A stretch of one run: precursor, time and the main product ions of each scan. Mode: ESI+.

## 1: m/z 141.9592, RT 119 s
[56.965,8.1]|[70.013,17.2]|[79.018,100.0]|[88.023,36.0]|[102.034,2.4].

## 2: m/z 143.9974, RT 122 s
[56.965,12.9]|[70.013,15.8]|[79.018,100.0]|[81.015,4.9]|[84.960,8.7]|[88.023,44.7]|[90.020,2.2]|[91.028,2.2]|[121.967,3.4]|[122.020,6.1].

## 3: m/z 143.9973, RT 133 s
[56.965,12.0]|[70.013,14.4]|[79.018,100.0]|[81.015,5.4]|[84.960,4.0]|[88.023,49.8]|[90.020,2.7]|[102.034,2.5]|[121.967,3.6]|[122.020,4.8].

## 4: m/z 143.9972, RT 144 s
[56.965,13.0]|[70.013,14.7]|[79.018,100.0]|[81.015,5.0]|[84.960,3.2]|[88.023,48.2]|[90.020,2.6]|[91.028,2.3]|[102.034,2.2]|[121.967,3.1]|[122.020,4.3].

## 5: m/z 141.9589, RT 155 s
[56.965,9.1]|[70.013,16.8]|[79.018,100.0]|[88.023,39.0]|[102.034,2.6].

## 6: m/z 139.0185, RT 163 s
[56.965,100.0]|[72.937,3.0]|[74.097,39.2]|[94.040,2.4]|[97.992,5.3]|[98.060,3.0]|[98.984,34.3]|[99.056,4.8]|[112.040,2.0]|[113.035,3.4]|[113.964,3.3]|[114.089,3.2]|[116.002,4.4]|[116.966,6.0]|[116.972,6.3]|[121.040,4.7]|[131.975,2.3].

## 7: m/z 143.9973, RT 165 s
[56.965,13.6]|[70.013,15.6]|[79.018,100.0]|[81.015,4.9]|[84.960,2.1]|[88.023,50.0]|[90.020,3.0]|[91.028,2.4]|[102.034,2.8]|[121.967,2.6]|[122.020,4.1].

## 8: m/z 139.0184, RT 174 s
[56.965,100.0]|[70.065,2.0]|[72.937,4.1]|[74.097,40.6]|[94.040,2.6]|[97.065,2.6]|[97.991,6.8]|[98.060,2.7]|[98.072,2.5]|[98.984,32.0]|[99.055,4.6]|[100.076,4.7]|[111.056,2.8]|[112.039,2.2]|[113.035,3.9]|[113.964,4.7]|[114.089,3.8]|[116.002,4.4]|[116.966,5.0]|[116.972,4.7]|[121.040,5.2]|[131.975,2.3].

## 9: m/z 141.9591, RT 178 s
[56.965,9.3]|[70.013,17.8]|[79.018,100.0]|[88.023,36.3]|[102.034,3.5].

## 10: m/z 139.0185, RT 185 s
[56.965,100.0]|[72.937,4.3]|[74.097,35.2]|[94.040,2.3]|[97.992,6.0]|[98.060,2.5]|[98.072,2.1]|[98.984,20.7]|[99.056,3.8]|[113.035,3.2]|[113.964,3.7]|[114.089,3.5]|[116.002,3.8]|[116.967,3.0]|[116.972,5.7]|[121.040,4.8]|[131.975,2.4].

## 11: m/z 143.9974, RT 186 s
[56.965,13.5]|[70.013,16.2]|[79.018,100.0]|[81.015,5.1]|[88.023,46.2]|[90.020,2.5]|[91.028,2.4]|[102.034,3.1]|[121.967,2.2]|[122.020,3.6].

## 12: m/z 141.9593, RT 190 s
[56.965,8.9]|[70.013,18.6]|[79.018,100.0]|[88.023,34.3]|[102.034,4.1].

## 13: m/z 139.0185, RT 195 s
[56.965,100.0]|[72.937,5.1]|[74.097,53.0]|[97.992,6.4]|[98.060,2.0]|[98.071,2.7]|[98.984,25.6]|[99.056,2.6]|[113.035,3.9]|[113.964,4.3]|[114.089,6.3]|[116.002,4.3]|[116.966,2.5]|[116.972,8.1]|[121.040,4.6]|[122.072,2.0]|[131.975,3.4].

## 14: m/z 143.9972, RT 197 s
[56.965,13.9]|[70.013,16.0]|[79.018,100.0]|[81.015,4.4]|[88.023,44.8]|[90.020,2.2]|[91.028,2.7]|[102.034,3.6]|[121.967,2.5]|[122.020,3.9].

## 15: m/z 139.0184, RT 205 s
[56.965,100.0]|[72.937,3.9]|[74.097,52.9]|[97.992,5.9]|[98.060,2.5]|[98.071,2.5]|[98.984,23.1]|[99.055,3.5]|[113.035,2.2]|[113.964,4.8]|[114.089,5.2]|[116.002,4.1]|[116.967,2.6]|[116.972,7.7]|[121.040,4.8].

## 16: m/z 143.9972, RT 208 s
[56.965,14.2]|[70.013,16.3]|[79.018,100.0]|[81.015,4.9]|[88.023,43.0]|[90.020,2.2]|[91.028,2.2]|[102.034,4.1]|[121.967,2.5]|[122.020,3.5].

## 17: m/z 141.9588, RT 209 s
[56.965,9.1]|[70.013,19.2]|[79.018,100.0]|[88.023,31.3]|[102.034,4.4].

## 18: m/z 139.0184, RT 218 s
[56.965,100.0]|[72.937,5.7]|[74.097,29.1]|[97.992,6.6]|[98.060,2.6]|[98.984,27.3]|[99.055,3.1]|[113.035,2.5]|[113.964,4.7]|[114.089,3.2]|[116.002,3.4]|[116.972,9.9]|[121.040,2.1]|[131.975,3.5].

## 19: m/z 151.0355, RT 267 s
[77.999,9.7]|[78.999,5.2]|[87.004,100.0]|[88.004,93.9]|[89.002,13.7]|[96.009,7.8]|[97.010,54.5]|[98.007,7.2]|[99.014,8.1]|[100.011,2.8]|[100.014,14.0]|[106.015,2.5]|[109.020,2.4]|[110.020,26.6]|[111.020,68.3]|[111.969,2.4]|[112.018,10.5]|[113.964,37.5]|[115.964,20.5]|[116.972,2.9]|[117.960,3.1]|[128.020,2.1]|[131.975,22.0]|[133.975,12.7]|[138.981,10.2].

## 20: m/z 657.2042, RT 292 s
[498.151,6.0]|[557.164,33.0]|[558.167,13.8]|[616.178,100.0]|[617.181,46.4]|[618.184,5.6].

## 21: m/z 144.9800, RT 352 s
[59.061,2.0]|[62.930,18.3]|[64.928,3.8]|[85.040,2.2]|[86.060,2.7]|[87.044,4.9]|[103.956,9.7]|[121.967,100.0]|[122.970,2.1]|[123.965,23.1]|[144.983,25.4].

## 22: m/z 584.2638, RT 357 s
[211.087,3.7]|[227.118,6.7]|[269.105,3.3]|[271.108,3.9]|[271.145,3.8]|[286.132,24.4]|[287.135,4.2]|[297.124,2.1]|[299.140,100.0]|[300.143,16.5]|[584.264,3.1].

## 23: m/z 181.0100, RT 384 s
[57.935,5.5]|[59.061,2.3]|[98.961,8.0]|[99.055,2.5]|[113.964,3.9]|[114.957,2.8]|[116.972,100.0]|[117.976,2.2]|[118.968,17.9]|[125.973,3.8]|[138.103,3.7]|[139.087,2.5]|[139.098,4.1]|[139.989,86.7]|[140.082,6.6]|[140.992,2.5]|[140.996,10.7]|[141.066,3.2]|[141.984,10.5]|[148.962,13.5]|[150.958,2.3]|[164.082,5.6]|[171.978,8.8].

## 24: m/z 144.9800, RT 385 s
[59.061,10.7]|[62.929,19.1]|[64.928,3.8]|[85.040,4.6]|[87.044,2.3]|[103.956,9.9]|[105.954,2.0]|[121.967,100.0]|[122.970,2.5]|[123.965,22.5]|[144.983,25.9].

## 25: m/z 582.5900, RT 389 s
[281.295,37.2]|[282.280,100.0]|[283.283,21.5]|[299.306,26.6]|[300.309,6.0]|[310.311,2.4]|[537.538,13.6]|[538.541,6.6].

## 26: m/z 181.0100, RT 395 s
[57.935,5.3]|[59.061,2.5]|[98.961,8.3]|[113.964,2.7]|[114.957,3.0]|[116.972,100.0]|[117.976,2.3]|[118.968,16.8]|[122.072,2.1]|[125.973,3.7]|[138.103,3.8]|[139.087,2.5]|[139.098,4.8]|[139.989,85.3]|[140.082,5.5]|[140.992,2.4]|[140.996,11.3]|[141.067,3.0]|[141.984,9.6]|[148.962,13.4]|[150.958,2.4]|[164.082,5.2]|[171.978,9.1].

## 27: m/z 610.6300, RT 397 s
[74.097,4.2]|[264.269,2.5]|[281.295,35.9]|[282.280,100.0]|[283.283,15.6]|[299.306,23.7]|[300.310,6.3]|[309.327,30.4]|[310.311,87.0]|[311.314,21.2]|[327.337,19.5]|[328.341,5.3]|[565.567,19.5]|[566.570,8.6].

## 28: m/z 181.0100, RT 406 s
[57.935,4.9]|[59.061,2.9]|[98.961,7.8]|[99.055,4.8]|[113.964,2.7]|[114.957,2.4]|[116.972,100.0]|[117.976,2.2]|[118.968,16.7]|[125.973,3.9]|[138.103,4.1]|[139.087,2.8]|[139.098,4.4]|[139.988,83.8]|[140.082,7.0]|[140.992,2.5]|[140.996,10.7]|[141.066,2.8]|[141.984,10.3]|[148.962,13.4]|[150.957,2.9]|[164.082,5.5]|[171.978,8.9].

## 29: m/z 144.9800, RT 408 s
[59.061,12.7]|[62.929,20.0]|[64.928,3.4]|[85.040,4.4]|[87.044,2.6]|[103.956,9.3]|[105.954,2.2]|[121.967,100.0]|[122.970,2.1]|[123.965,22.4]|[144.983,25.3].

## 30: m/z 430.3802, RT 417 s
[57.070,4.0]|[71.086,2.8]|[85.101,2.3]|[90.977,11.1]|[136.089,3.6]|[149.096,2.2]|[158.964,7.6]|[163.112,4.6]|[164.084,39.9]|[165.091,100.0]|[166.095,15.7]|[177.092,4.1]|[191.107,2.0]|[205.123,11.6]|[206.126,2.9]|[226.952,5.4]|[430.381,55.2].

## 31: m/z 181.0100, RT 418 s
[57.935,5.6]|[59.061,3.0]|[98.961,8.1]|[113.964,2.5]|[114.957,2.6]|[115.964,2.2]|[116.972,100.0]|[117.976,2.0]|[118.968,17.9]|[125.973,3.9]|[138.103,3.6]|[139.087,2.7]|[139.098,4.3]|[139.988,87.0]|[140.082,5.9]|[140.992,2.8]|[140.996,11.3]|[141.066,3.6]|[141.984,10.2]|[148.962,13.5]|[150.958,2.4]|[164.082,4.9]|[171.978,10.4].

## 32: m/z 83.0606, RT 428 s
[56.050,4.2]|[83.061,100.0].

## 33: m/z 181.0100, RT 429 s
[57.935,5.5]|[59.061,3.1]|[98.961,8.5]|[113.964,2.4]|[114.957,3.0]|[115.964,2.4]|[116.972,100.0]|[117.976,2.0]|[118.968,17.7]|[125.973,4.2]|[138.103,4.7]|[139.087,3.0]|[139.098,5.0]|[139.989,84.0]|[140.082,6.0]|[140.992,2.4]|[140.996,10.7]|[141.066,3.4]|[141.984,11.0]|[148.962,13.0]|[150.958,2.8]|[164.082,5.9]|[171.978,8.2].

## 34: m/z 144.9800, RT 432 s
[59.061,11.5]|[62.930,17.4]|[64.928,3.2]|[85.040,4.5]|[87.044,2.1]|[103.956,9.3]|[105.954,2.1]|[121.967,100.0]|[122.970,2.2]|[123.965,21.7]|[144.983,22.7].

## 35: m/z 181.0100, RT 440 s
[57.935,5.1]|[59.061,3.3]|[98.961,8.0]|[114.957,3.2]|[116.972,100.0]|[118.968,18.7]|[125.973,4.0]|[138.103,3.7]|[139.087,2.6]|[139.098,5.2]|[139.989,84.7]|[140.069,6.5]|[140.082,6.5]|[140.992,2.6]|[140.996,10.7]|[141.066,3.7]|[141.984,9.9]|[148.962,13.1]|[150.958,2.7]|[164.082,6.5]|[171.978,9.5].

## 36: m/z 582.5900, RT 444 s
[281.295,35.6]|[282.280,100.0]|[283.283,20.1]|[299.306,25.5]|[300.310,6.7]|[537.538,14.3]|[538.541,5.7].

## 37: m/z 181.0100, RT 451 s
[57.935,5.2]|[59.061,3.2]|[98.961,7.5]|[99.055,3.4]|[114.957,2.8]|[116.972,100.0]|[117.976,2.1]|[118.968,18.9]|[122.072,2.1]|[125.973,3.7]|[138.103,4.8]|[139.087,3.0]|[139.098,5.3]|[139.989,82.3]|[140.082,8.1]|[140.992,2.3]|[140.996,11.1]|[141.066,3.6]|[141.984,9.6]|[148.962,13.8]|[150.958,2.4]|[164.082,5.2]|[171.978,9.3].

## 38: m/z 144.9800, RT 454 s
[59.061,11.9]|[62.930,17.8]|[64.928,4.0]|[85.040,3.9]|[103.956,9.6]|[105.954,2.2]|[121.967,100.0]|[122.970,2.5]|[123.965,23.7]|[144.983,22.5].

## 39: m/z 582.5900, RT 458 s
[264.269,4.2]|[281.296,35.8]|[282.280,100.0]|[283.283,23.0]|[299.306,26.1]|[300.310,4.9]|[537.538,12.5]|[538.541,5.0].

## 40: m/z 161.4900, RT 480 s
[56.943,9.8]|[67.935,6.1]|[72.937,57.7]|[73.938,23.6]|[78.931,11.3]|[80.945,11.1]|[84.960,100.0]|[90.948,35.5]|[91.948,12.8]|[98.962,5.8]|[102.971,23.7]|[113.964,94.7]|[114.957,39.0]|[114.964,37.0]|[114.968,27.4]|[115.965,22.4]|[116.967,22.7]|[116.972,54.9]|[117.980,11.4]|[119.958,30.0]|[120.981,9.6]|[121.957,7.8]|[126.972,5.7]|[131.975,45.4]|[132.967,25.3]|[132.975,13.7]|[132.978,11.5]|[133.975,8.1]|[137.968,12.1]|[138.035,6.5]|[138.987,7.4]|[139.983,74.8]|[140.030,5.9]|[140.952,25.4]|[143.997,11.4]|[146.975,6.1].

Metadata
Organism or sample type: Mus musculus
Acquired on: Q Exactive
Study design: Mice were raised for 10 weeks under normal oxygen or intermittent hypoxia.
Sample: material: aorta
Title: 2017 Mouse intermittent hypoxia (IH) - Aorta & pulmonary artery
